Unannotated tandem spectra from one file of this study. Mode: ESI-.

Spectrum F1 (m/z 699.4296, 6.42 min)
61.988 (100), 699.429 (29)

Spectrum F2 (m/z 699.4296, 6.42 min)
61.988 (100), 699.430 (32)

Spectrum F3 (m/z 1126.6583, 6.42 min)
489.218 (59), 490.221 (20), 636.434 (83), 637.437 (31), 638.440 (7), 672.411 (67), 673.414 (23), 674.409 (24), 675.411 (8), 682.440 (100), 683.442 (41), 684.445 (9), 699.430 (20), 700.433 (8), 1126.658 (9)

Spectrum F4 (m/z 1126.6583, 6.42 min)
341.220 (22), 349.098 (30), 377.090 (19), 489.219 (100), 636.434 (19)

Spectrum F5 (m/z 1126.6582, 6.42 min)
341.219 (16), 377.093 (18), 489.218 (100), 636.434 (50)

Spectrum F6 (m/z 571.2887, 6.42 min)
571.289 (100)

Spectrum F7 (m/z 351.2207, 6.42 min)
94.981 (12), 351.221 (100)

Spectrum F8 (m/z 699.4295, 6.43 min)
61.988 (100), 699.429 (28)

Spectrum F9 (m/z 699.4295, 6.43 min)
61.988 (100), 699.430 (30)

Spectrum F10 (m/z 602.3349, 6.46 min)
602.335 (100)

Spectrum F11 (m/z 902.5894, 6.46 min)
96.960 (12), 265.148 (100), 902.589 (8)

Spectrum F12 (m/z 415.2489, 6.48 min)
415.246 (100)

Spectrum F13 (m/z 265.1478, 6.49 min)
96.960 (29), 265.148 (100)

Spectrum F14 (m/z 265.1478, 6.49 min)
96.960 (26), 265.148 (100)

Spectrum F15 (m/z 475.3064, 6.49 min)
431.317 (14), 475.307 (100)

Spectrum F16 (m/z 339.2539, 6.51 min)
295.264 (94), 339.254 (100)

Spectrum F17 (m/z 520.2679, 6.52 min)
520.268 (100)

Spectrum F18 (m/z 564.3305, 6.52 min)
564.331 (100)

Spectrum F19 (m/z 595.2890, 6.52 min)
595.289 (100)

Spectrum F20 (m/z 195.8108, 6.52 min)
195.811 (100)

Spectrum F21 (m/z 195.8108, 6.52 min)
160.842 (84), 195.811 (100)

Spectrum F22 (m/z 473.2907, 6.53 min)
473.291 (100)

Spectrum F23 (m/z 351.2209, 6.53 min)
94.981 (12), 351.221 (100)

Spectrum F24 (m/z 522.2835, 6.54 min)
522.284 (100)

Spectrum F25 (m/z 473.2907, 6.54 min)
473.291 (100)

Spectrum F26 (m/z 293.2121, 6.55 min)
89.024 (27), 112.986 (100), 115.921 (30), 116.929 (58), 174.956 (29), 257.212 (14), 291.200 (10), 293.212 (28)

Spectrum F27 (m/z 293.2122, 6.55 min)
293.179 (14), 293.212 (100)

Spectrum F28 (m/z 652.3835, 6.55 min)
652.384 (100)

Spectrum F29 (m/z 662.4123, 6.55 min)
602.335 (30), 603.338 (13), 662.412 (100)

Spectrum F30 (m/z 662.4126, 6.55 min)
616.407 (100), 662.404 (15)

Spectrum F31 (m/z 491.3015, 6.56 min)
491.305 (100)

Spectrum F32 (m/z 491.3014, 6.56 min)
379.099 (13), 491.302 (100)

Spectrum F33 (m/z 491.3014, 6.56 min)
491.226 (67), 491.302 (100)

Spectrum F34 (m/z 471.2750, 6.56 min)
471.275 (100)

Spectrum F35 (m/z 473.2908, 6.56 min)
341.248 (9), 411.290 (6), 473.291 (100)

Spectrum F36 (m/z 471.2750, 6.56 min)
411.253 (4), 471.275 (100)

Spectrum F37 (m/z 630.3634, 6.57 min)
630.364 (100)

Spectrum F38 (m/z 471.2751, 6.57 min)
411.254 (4), 471.275 (100)

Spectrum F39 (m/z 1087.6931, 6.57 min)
1087.693 (100)

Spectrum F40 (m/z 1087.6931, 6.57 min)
281.248 (75), 506.325 (100), 566.346 (92)

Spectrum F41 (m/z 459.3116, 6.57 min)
459.317 (100)

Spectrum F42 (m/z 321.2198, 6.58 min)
321.220 (100)

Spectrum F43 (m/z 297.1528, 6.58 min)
297.153 (100)

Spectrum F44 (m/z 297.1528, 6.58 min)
183.012 (3), 279.233 (3), 297.153 (100)

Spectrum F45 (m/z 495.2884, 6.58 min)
495.288 (100)

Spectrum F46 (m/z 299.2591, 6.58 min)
299.152 (8), 299.259 (100)

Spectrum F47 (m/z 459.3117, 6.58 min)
459.316 (100)

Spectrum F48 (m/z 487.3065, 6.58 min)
441.301 (100)

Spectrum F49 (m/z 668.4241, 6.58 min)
622.418 (79), 668.424 (100)

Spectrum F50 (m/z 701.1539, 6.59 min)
701.154 (100)

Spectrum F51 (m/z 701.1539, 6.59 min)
535.112 (38), 555.118 (40), 701.155 (100)

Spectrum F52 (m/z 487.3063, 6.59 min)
441.301 (100)

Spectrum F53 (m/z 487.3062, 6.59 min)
441.300 (100)

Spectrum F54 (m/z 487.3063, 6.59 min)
441.301 (100)

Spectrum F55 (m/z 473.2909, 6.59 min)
429.302 (5), 473.291 (100)

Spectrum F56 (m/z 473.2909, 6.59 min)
155.071 (9), 473.291 (100)

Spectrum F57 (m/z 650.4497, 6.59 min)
271.228 (13), 650.450 (100)

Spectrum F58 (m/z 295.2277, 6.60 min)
295.228 (100)

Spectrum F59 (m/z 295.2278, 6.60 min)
293.212 (19), 295.228 (100)

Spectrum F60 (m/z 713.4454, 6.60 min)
713.445 (100)
